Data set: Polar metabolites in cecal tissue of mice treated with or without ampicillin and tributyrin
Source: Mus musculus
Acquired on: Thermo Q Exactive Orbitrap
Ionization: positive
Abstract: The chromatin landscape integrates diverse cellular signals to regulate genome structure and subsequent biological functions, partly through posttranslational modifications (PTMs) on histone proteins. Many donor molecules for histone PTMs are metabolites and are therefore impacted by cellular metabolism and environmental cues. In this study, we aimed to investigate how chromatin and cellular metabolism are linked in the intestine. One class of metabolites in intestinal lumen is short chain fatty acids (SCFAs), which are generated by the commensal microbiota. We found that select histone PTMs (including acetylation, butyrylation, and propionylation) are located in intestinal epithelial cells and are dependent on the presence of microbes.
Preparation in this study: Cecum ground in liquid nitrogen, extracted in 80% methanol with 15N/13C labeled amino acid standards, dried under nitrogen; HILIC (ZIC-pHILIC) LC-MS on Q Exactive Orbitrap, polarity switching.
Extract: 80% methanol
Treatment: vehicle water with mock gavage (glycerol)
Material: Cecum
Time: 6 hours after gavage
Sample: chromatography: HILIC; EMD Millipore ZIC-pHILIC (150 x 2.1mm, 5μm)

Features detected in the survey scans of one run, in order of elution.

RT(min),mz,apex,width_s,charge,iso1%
10.43,219.134,3.5e5,15,-,-
10.43,224.092,2.8e5,21,-,-
10.43,130.123,2.4e5,15,-,-
10.43,188.092,1.6e5,55,-,-
10.43,200.103,1.4e5,17,-,-
10.43,307.122,1.1e5,13,-,-
10.43,200.055,1.0e5,19,-,-
10.43,275.124,9.3e4,31,-,-
10.43,227.102,7.3e4,48,-,-
10.43,173.165,6.9e4,27,-,-
10.44,611.784,1.1e5,27,2,66
10.46,61.011,2.2e5,10,-,-
10.46,223.034,8.9e4,21,-,-
10.46,180.102,6.3e4,38,-,-
10.49,260.053,4.4e5,56,-,-
10.49,348.170,3.3e5,15,1,17
10.49,99.055,1.4e5,97,-,-
10.49,147.076,1.2e5,21,-,-
10.49,127.015,1.2e5,21,-,-
10.49,105.067,1.1e5,11,-,-
10.49,212.139,9.8e4,19,-,-
10.49,231.170,9.1e4,23,-,-
10.49,127.086,8.6e4,82,-,-
10.49,60.057,7.8e4,10,-,-
10.49,426.187,6.3e4,17,-,-
10.50,451.231,5.0e5,15,1,23
10.53,244.079,5.4e5,61,-,-
10.53,201.052,5.4e5,17,-,-
10.53,158.068,5.2e5,15,-,-
10.53,167.093,5.1e5,38,-,-
10.53,102.055,4.8e5,17,-,-
10.53,56.050,4.6e5,25,-,-
10.53,155.069,4.5e5,15,-,-
10.53,166.107,4.4e5,17,-,-
10.53,58.065,4.3e5,23,-,-
10.53,73.003,3.9e5,11,-,-
10.53,151.058,3.0e5,13,-,-
10.53,203.103,2.9e5,19,-,-
10.53,106.048,1.7e5,17,-,-
10.53,105.056,1.7e5,15,-,-
10.53,356.146,1.3e5,10,-,-
10.53,263.139,1.0e5,15,-,-
10.53,217.118,9.5e4,56,-,-
10.53,159.092,8.8e4,17,-,-
10.53,371.148,8.2e4,17,-,-
10.53,227.079,8.2e4,13,-,-
10.53,157.072,8.0e4,15,-,-
10.53,214.071,7.5e4,19,-,-
10.53,208.083,6.7e4,11,-,-
10.56,174.039,6.0e5,15,-,-
10.56,417.245,4.0e5,17,1,15
10.56,230.186,3.9e5,13,-,-
10.56,243.053,1.8e5,15,-,-
10.56,151.055,1.4e5,21,-,-
10.56,107.065,1.1e5,15,-,-
10.56,111.055,9.6e4,90,-,-
10.56,262.176,9.4e4,13,-,-
10.56,87.026,9.1e4,17,-,-
10.56,153.057,8.8e4,15,-,-
10.56,416.185,8.7e4,15,-,-
10.56,216.086,8.4e4,27,-,-
10.56,155.075,7.7e4,15,-,-
10.56,63.017,7.5e4,15,-,-
10.56,152.071,7.1e4,36,-,-
10.56,132.081,6.9e4,15,-,-
10.56,267.097,6.6e4,17,-,-
10.56,146.060,6.3e4,13,-,-
10.59,194.117,4.4e5,46,-,-
10.59,118.122,2.0e5,31,-,-
10.59,74.023,7.1e4,13,-,-
10.62,73.003,3.1e5,12,-,-
10.62,236.113,1.2e5,31,-,-
10.62,204.028,1.1e5,17,-,-
10.62,141.139,8.8e4,17,-,-
10.65,174.076,6.0e5,21,1,9
10.65,322.187,1.9e5,17,-,-
10.65,346.165,1.5e5,21,-,-
10.65,230.102,1.4e5,25,-,-
10.65,214.099,1.3e5,92,-,-
10.65,113.107,1.1e5,12,-,-
10.65,214.126,1.0e5,48,-,-
10.65,308.134,9.6e4,31,-,-
10.65,257.074,8.6e4,13,-,-
10.65,244.111,8.2e4,15,-,-
10.65,262.069,8.0e4,15,-,-
10.65,98.071,7.9e4,90,-,-
10.65,245.083,6.8e4,54,-,-
10.69,214.091,6.8e5,99,1,8
10.69,158.081,3.8e5,31,-,-
10.69,148.060,2.0e5,23,-,-
10.69,156.065,2.0e5,19,-,-
10.69,175.023,1.7e5,21,-,-
10.69,246.095,1.3e5,19,-,-
10.69,273.048,1.2e5,15,-,-
10.69,248.113,1.0e5,25,-,-
10.69,106.050,7.2e4,15,-,-
10.69,120.102,6.9e4,21,-,-
10.69,103.050,6.8e4,17,-,-
10.69,154.086,6.5e4,19,-,-
10.69,155.118,6.5e4,19,-,-
10.69,479.090,2.0e5,13,1,18
10.72,153.041,3.6e5,17,-,-
10.72,198.124,2.4e5,19,-,-
10.72,157.133,1.3e5,12,-,-
10.72,138.103,1.3e5,17,-,-
10.72,190.996,1.2e5,19,-,-
10.72,219.097,1.1e5,19,-,-
10.72,197.005,7.8e4,17,-,-
10.72,123.068,6.4e4,15,-,-
10.75,114.091,5.1e5,40,-,-
10.75,176.128,2.8e5,21,-,-
10.75,341.174,2.6e5,14,-,-
10.75,313.139,1.7e5,23,-,-
10.75,132.138,1.7e5,12,-,-
10.75,191.164,1.7e5,23,-,-
10.75,315.158,1.3e5,54,-,-
10.75,228.086,1.1e5,23,-,-
10.75,144.150,1.0e5,23,-,-
10.75,138.091,9.8e4,17,-,-
10.75,247.129,8.0e4,37,-,-
10.75,288.180,7.6e4,23,-,-
10.75,276.155,7.5e4,17,-,-
10.75,351.176,7.0e4,12,-,-
10.75,135.092,6.9e4,14,-,-
10.75,144.113,6.6e4,14,-,-
10.75,192.113,6.3e4,14,-,-
10.76,494.211,2.6e5,14,1,22
10.76,445.166,8.6e4,42,-,-
10.78,242.102,4.4e5,19,1,12
10.78,74.023,1.7e5,15,-,-
10.78,175.108,1.0e5,29,-,-
10.78,309.137,9.0e4,15,-,-
10.78,336.155,8.1e4,15,-,-
10.78,277.130,7.7e4,14,-,-
10.78,169.134,6.3e4,21,-,-
10.81,172.133,3.8e5,107,-,-
10.81,338.087,3.7e5,15,-,-
10.81,252.048,2.1e5,29,-,-
10.81,106.086,1.8e5,88,-,-
10.81,187.108,1.5e5,44,-,-
10.81,143.081,1.3e5,77,-,-
10.81,233.113,9.0e4,21,-,-
10.81,212.978,8.4e4,14,-,-
10.81,280.133,7.9e4,15,-,-
10.81,155.081,7.6e4,17,-,-
10.81,164.037,6.8e4,14,-,-
10.82,473.218,1.4e5,25,1,24
10.85,276.126,4.8e5,19,-,-
10.85,159.149,4.2e5,14,-,-
10.85,160.108,3.8e5,12,-,-
10.85,215.103,3.4e5,25,1,11
10.85,146.081,1.9e5,19,-,-
10.85,149.082,1.8e5,105,-,-
10.85,222.080,1.6e5,14,-,-
10.85,240.109,1.5e5,12,-,-
10.85,172.108,1.4e5,15,-,-
10.85,192.123,1.3e5,17,-,-
10.85,237.112,1.2e5,19,-,-
10.85,280.104,1.1e5,17,-,-
10.85,178.107,9.1e4,21,-,-
10.85,145.133,8.5e4,21,-,-
10.85,262.091,8.2e4,12,-,-
10.85,330.119,8.2e4,15,-,-
10.85,231.086,8.0e4,14,-,-
10.85,145.097,7.7e4,50,-,-
10.85,195.076,7.1e4,12,-,-
10.88,131.081,1.9e5,8,-,-
10.88,175.058,1.2e5,12,-,-
10.88,278.065,7.0e4,12,-,-
10.89,668.319,7.4e4,23,1,33
10.91,198.076,2.1e5,23,-,-
10.91,186.112,1.2e5,14,-,-
10.91,334.663,1.1e5,14,-,-
10.94,134.081,7.6e5,40,-,-
10.94,189.123,6.0e5,12,-,-
10.94,130.050,2.9e5,12,-,-
10.94,196.060,1.7e5,12,-,-
10.94,103.086,1.6e5,80,-,-
10.94,176.165,1.4e5,8,-,-
10.94,182.081,1.3e5,12,-,-
10.94,159.113,1.2e5,10,-,-
10.94,89.079,1.1e5,95,-,-
10.94,360.069,7.6e4,15,-,-
10.95,637.287,3.9e5,17,1,38
10.98,75.075,7.3e5,23,-,-
10.98,143.118,7.3e5,8,-,-
10.98,117.067,7.0e5,8,-,-
10.98,90.055,7.0e5,31,-,-
10.98,121.081,6.7e5,8,-,-
10.98,77.091,6.1e5,10,-,-
10.98,327.158,5.1e5,15,-,-
10.98,194.129,4.6e5,10,-,-
10.98,157.097,4.4e5,12,-,-
10.98,271.140,3.9e5,10,-,-
10.98,203.139,3.7e5,40,-,-
10.98,137.027,3.1e5,8,-,-
10.98,126.091,2.0e5,6,-,-
10.98,216.123,1.7e5,10,-,-
10.98,83.085,1.7e5,14,-,-
11.01,94.065,2.1e5,12,-,-
11.17,104.245,5.3e5,12,-,-
11.23,101.107,6.2e5,12,-,-
11.23,122.071,2.2e5,8,-,-
11.26,157.097,6.2e5,8,-,-
11.26,203.139,4.4e5,12,-,-
11.26,117.067,3.9e5,10,-,-
11.26,327.158,2.2e5,8,-,-
11.26,74.060,2.0e5,17,-,-
11.26,260.053,2.0e5,15,-,-
11.27,589.173,2.4e5,14,1,22
11.30,130.159,3.7e5,80,-,-
11.30,119.016,3.4e5,10,-,-
11.30,61.040,3.4e5,25,-,-
11.30,192.074,1.9e5,14,-,-
11.30,244.079,1.8e5,15,-,-
11.30,156.077,1.6e5,10,-,-
11.30,172.144,1.6e5,8,-,-
11.30,84.081,1.4e5,14,-,-
11.30,154.086,1.3e5,8,-,-
11.30,198.076,1.3e5,10,-,-
11.30,130.134,1.1e5,6,-,-
11.30,253.129,1.1e5,12,-,-
11.30,136.043,9.3e4,8,-,-
11.30,173.092,8.1e4,12,-,-
11.30,180.123,7.8e4,10,-,-
11.30,158.117,7.6e4,12,-,-
11.30,124.039,7.3e4,14,-,-
11.30,605.147,1.3e5,14,1,24
11.30,517.169,1.2e5,17,1,20
11.33,116.107,5.6e5,12,-,-
11.33,168.065,5.2e5,12,-,-
11.33,213.123,5.2e5,21,-,-
11.33,204.087,4.9e5,35,-,-
11.33,167.093,4.5e5,39,-,-
11.33,73.076,3.2e5,15,-,-
11.33,83.060,2.9e5,103,-,-
11.33,99.091,2.8e5,10,-,-
11.33,117.102,2.0e5,12,-,-
11.33,189.134,1.8e5,10,-,-
11.33,222.097,1.8e5,10,-,-
11.33,246.108,1.7e5,12,-,-
11.33,175.108,1.7e5,14,-,-
11.33,150.112,1.6e5,14,-,-
11.33,231.145,1.5e5,10,-,-
11.33,144.102,1.4e5,14,-,-
11.33,208.048,1.3e5,10,-,-
11.33,216.123,1.2e5,8,-,-
11.33,283.129,1.2e5,8,-,-
11.33,187.084,1.1e5,14,-,-
11.33,131.081,9.3e4,10,-,-
11.33,111.091,8.6e4,10,-,-
11.33,60.064,7.8e4,10,-,-
11.33,158.129,7.7e4,10,-,-
11.33,100.039,7.4e4,10,-,-
11.34,476.229,9.6e4,14,1,21
11.36,239.139,5.7e5,25,1,14
11.36,88.087,5.0e5,10,-,-
11.36,128.118,3.4e5,12,-,-
11.36,276.196,3.0e5,19,1,23
11.36,128.070,2.2e5,17,-,-
11.36,158.092,2.2e5,12,-,-
11.36,163.133,2.1e5,14,-,-
11.36,230.113,1.8e5,19,-,-
11.36,280.139,1.8e5,19,-,-
11.36,186.076,1.7e5,10,-,-
11.36,206.102,1.7e5,17,-,-
11.36,176.092,1.5e5,14,-,-
11.36,159.113,1.5e5,12,-,-
11.36,139.098,1.4e5,17,-,-
11.36,150.058,1.3e5,17,-,-
11.36,115.086,1.3e5,10,-,-
11.36,140.082,1.3e5,10,-,-
11.36,243.095,1.2e5,14,-,-
11.36,120.065,1.2e5,14,-,-
11.36,315.158,1.2e5,10,-,-
11.36,99.055,1.1e5,12,-,-
11.36,130.097,1.1e5,15,-,-
11.36,158.081,1.0e5,8,-,-
11.36,191.111,9.9e4,10,-,-
11.36,101.115,9.7e4,15,-,-
11.36,111.055,9.2e4,10,-,-
11.36,142.086,8.1e4,10,-,-
11.36,258.097,7.8e4,10,-,-
11.36,214.071,6.6e4,8,-,-
11.36,242.102,6.4e4,8,-,-
11.39,114.091,5.9e5,19,-,-
11.39,219.097,4.2e5,15,-,-
11.39,200.103,2.9e5,14,-,-
11.39,135.101,2.9e5,101,-,-
11.39,194.118,2.3e5,17,-,-
11.39,170.129,1.6e5,12,-,-
11.39,95.060,1.6e5,19,-,-
11.39,188.103,1.5e5,14,-,-
11.39,159.076,1.3e5,12,-,-
11.39,262.139,1.3e5,10,-,-
11.39,204.123,1.2e5,12,-,-
11.39,220.118,1.0e5,8,-,-
11.39,178.061,1.0e5,10,-,-
11.39,102.055,9.6e4,8,-,-
11.39,170.117,9.5e4,14,-,-
11.39,156.113,9.4e4,8,-,-
11.39,241.155,8.6e4,10,-,-
11.39,89.071,8.4e4,12,-,-
11.39,204.134,7.2e4,8,-,-
11.39,254.102,6.5e4,8,-,-
11.40,440.220,8.7e4,15,2,51
11.43,176.128,4.7e5,15,-,-
11.43,73.065,3.5e5,12,-,-
11.43,226.107,2.0e5,12,-,-
11.43,85.076,1.9e5,14,-,-
11.43,234.097,1.9e5,14,-,-
11.43,112.087,1.5e5,15,-,-
11.43,208.083,1.2e5,10,-,-
11.43,217.155,1.1e5,14,-,-
11.43,259.069,1.0e5,14,-,-
11.46,212.139,1.6e5,12,-,-
11.46,136.087,1.4e5,6,-,-
11.46,359.103,1.1e5,12,-,-
11.46,246.127,9.2e4,10,-,-
11.46,144.927,9.1e4,12,-,-
11.49,130.050,6.2e5,12,-,-
11.49,187.108,4.8e5,17,-,-
11.49,121.076,4.0e5,10,-,-
11.49,125.071,2.2e5,15,-,-
11.49,191.164,1.8e5,21,-,-
11.52,102.091,5.6e5,17,-,-
11.52,162.045,3.5e5,12,-,-
11.52,160.097,3.4e5,23,-,-
11.52,148.043,3.3e5,12,-,-
11.52,210.112,2.2e5,25,-,-
11.52,178.107,1.9e5,12,-,-
11.52,118.122,1.4e5,12,-,-
11.52,55.054,1.2e5,14,-,-
11.52,146.165,1.1e5,19,-,-
11.55,137.071,3.4e5,12,-,-
11.55,161.130,3.0e5,17,-,-
11.55,64.016,1.7e5,54,-,-
11.55,129.066,8.4e4,21,-,-
11.56,491.247,2.6e5,45,1,23
11.59,141.066,6.2e5,19,-,-
11.59,103.039,4.3e5,17,-,-
11.59,217.118,2.5e5,12,-,-
11.59,57.033,1.0e5,14,-,-
11.62,120.102,5.1e5,19,-,-
11.62,85.028,2.7e5,13,-,-
11.62,76.076,2.4e5,12,-,-
11.62,55.054,1.9e5,8,-,-
11.62,59.072,1.7e5,13,-,-
11.65,60.056,1.8e5,19,-,-
11.68,167.013,3.4e5,31,-,-
11.68,147.115,2.6e5,15,-,-
11.68,152.036,2.6e5,21,-,-
11.68,125.986,1.7e5,15,-,-
11.68,88.087,1.6e5,10,-,-
11.68,187.108,1.3e5,8,-,-
11.72,102.128,4.1e5,50,-,-
11.72,89.071,3.1e5,10,-,-
11.72,153.033,2.1e5,19,-,-
11.72,56.050,2.0e5,91,-,-
11.72,144.065,1.4e5,10,-,-
11.72,145.097,1.1e5,15,-,-
11.75,333.169,5.5e5,15,-,-
11.75,154.050,2.1e5,21,-,-
11.75,137.046,2.1e5,76,-,-
11.75,172.060,1.7e5,17,-,-
11.75,256.081,1.6e5,14,-,-
11.75,110.008,1.3e5,14,-,-
11.75,228.196,9.6e4,35,-,-
11.75,84.055,8.3e4,31,-,-
11.75,280.139,7.9e4,19,-,-
11.75,83.085,6.4e4,33,-,-
11.78,254.102,1.5e5,25,-,-
11.78,182.092,1.1e5,10,-,-
11.78,89.034,8.5e4,14,-,-
11.78,272.113,8.4e4,10,-,-
11.78,105.066,6.6e4,8,-,-
11.81,162.076,3.4e5,21,-,-
11.81,299.124,1.4e5,25,-,-
11.81,123.078,1.4e5,12,-,-
11.81,84.081,9.3e4,41,-,-
11.81,191.103,6.9e4,8,-,-
11.81,152.039,6.8e4,10,-,-
11.84,144.102,4.7e5,17,-,-
11.84,88.112,3.9e5,82,-,-
11.84,146.980,2.2e5,78,-,-
11.84,124.039,1.9e5,35,-,-
11.84,288.122,1.5e5,12,-,-
11.84,239.114,1.2e5,17,-,-
11.84,203.139,1.2e5,17,-,-
11.84,89.079,1.0e5,72,-,-
11.84,171.076,9.9e4,14,-,-
11.84,247.165,8.4e4,12,-,-
11.84,223.108,8.2e4,23,-,-
11.84,166.046,7.7e4,16,-,-
11.88,123.055,6.3e5,95,-,-
11.88,167.093,4.7e5,72,-,-
11.88,192.123,4.3e5,19,-,-
11.88,73.004,2.9e5,21,-,-
11.88,233.113,2.0e5,17,-,-
11.88,146.165,1.9e5,62,-,-
